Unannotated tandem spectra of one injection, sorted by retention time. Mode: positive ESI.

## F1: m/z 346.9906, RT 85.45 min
Ion m/z|Relative
137.021|191
215.088|210
285.196|370
287.110|785
289.172|594
303.169|293
305.059|342
312.202|237
319.393|393
329.258|999

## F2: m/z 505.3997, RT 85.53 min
Ion m/z|Relative
319.296|114
423.080|121
443.377|116
445.329|215
446.205|144
447.241|270
475.480|122
487.516|999
488.496|222
497.025|591

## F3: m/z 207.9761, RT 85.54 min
Ion m/z|Relative
98.098|14
116.050|17
125.071|13
148.113|21
151.123|26
166.086|25
186.236|14
190.122|36
190.159|17
207.976|999

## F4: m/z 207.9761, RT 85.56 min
Ion m/z|Relative
81.007|231
110.115|222
116.128|118
138.077|74
147.931|71
166.060|473
166.920|134
180.103|224
190.114|999
202.927|157

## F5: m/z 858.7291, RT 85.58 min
Ion m/z|Relative
183.981|999
309.287|45
436.991|36
717.744|40
773.737|48
798.552|85
799.660|55
800.489|45
840.871|216
841.842|37

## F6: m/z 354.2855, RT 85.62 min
Ion m/z|Relative
102.964|999
175.103|492
267.021|45
294.155|77
295.157|46
297.085|38
319.280|32
336.329|270
337.249|325
338.338|33

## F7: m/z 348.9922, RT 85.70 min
Ion m/z|Relative
139.005|633
182.175|753
184.984|756
197.030|645
205.247|720
229.120|779
288.983|999
289.142|753
293.837|680
331.257|734

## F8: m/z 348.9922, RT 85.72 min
Ion m/z|Relative
81.024|139
190.142|105
247.084|160
261.177|117
266.895|206
289.212|458
292.010|101
307.102|424
331.306|999
340.858|126

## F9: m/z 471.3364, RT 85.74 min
Ion m/z|Relative
251.150|214
271.328|254
288.845|244
386.260|310
389.153|237
397.341|326
411.444|571
413.277|546
453.367|999
454.442|360

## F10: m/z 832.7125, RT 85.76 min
Ion m/z|Relative
183.999|999
355.207|270
429.301|78
457.448|72
594.671|97
649.910|73
691.811|73
773.695|178
814.798|263
815.806|369

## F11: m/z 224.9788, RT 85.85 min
Ion m/z|Relative
124.076|66
149.058|91
151.126|94
164.946|117
179.207|206
183.103|100
183.909|125
189.138|175
207.187|999
208.164|70

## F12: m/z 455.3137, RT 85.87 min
Ion m/z|Relative
315.128|355
367.277|461
371.122|592
373.240|686
381.279|712
395.258|999
397.214|485
410.926|377
413.377|401
438.446|947

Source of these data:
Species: Homo sapiens
Acquired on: LTQ Orbitrap Velos
Study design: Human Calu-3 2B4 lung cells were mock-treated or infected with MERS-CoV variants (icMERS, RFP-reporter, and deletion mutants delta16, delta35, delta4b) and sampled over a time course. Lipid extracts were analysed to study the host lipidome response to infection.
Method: lipidomics, positive mode
Treatment: MERS-CoV delta35 mutant infection
Material: Calu-3 2B4 cells
Time: 12 hours
Dataset: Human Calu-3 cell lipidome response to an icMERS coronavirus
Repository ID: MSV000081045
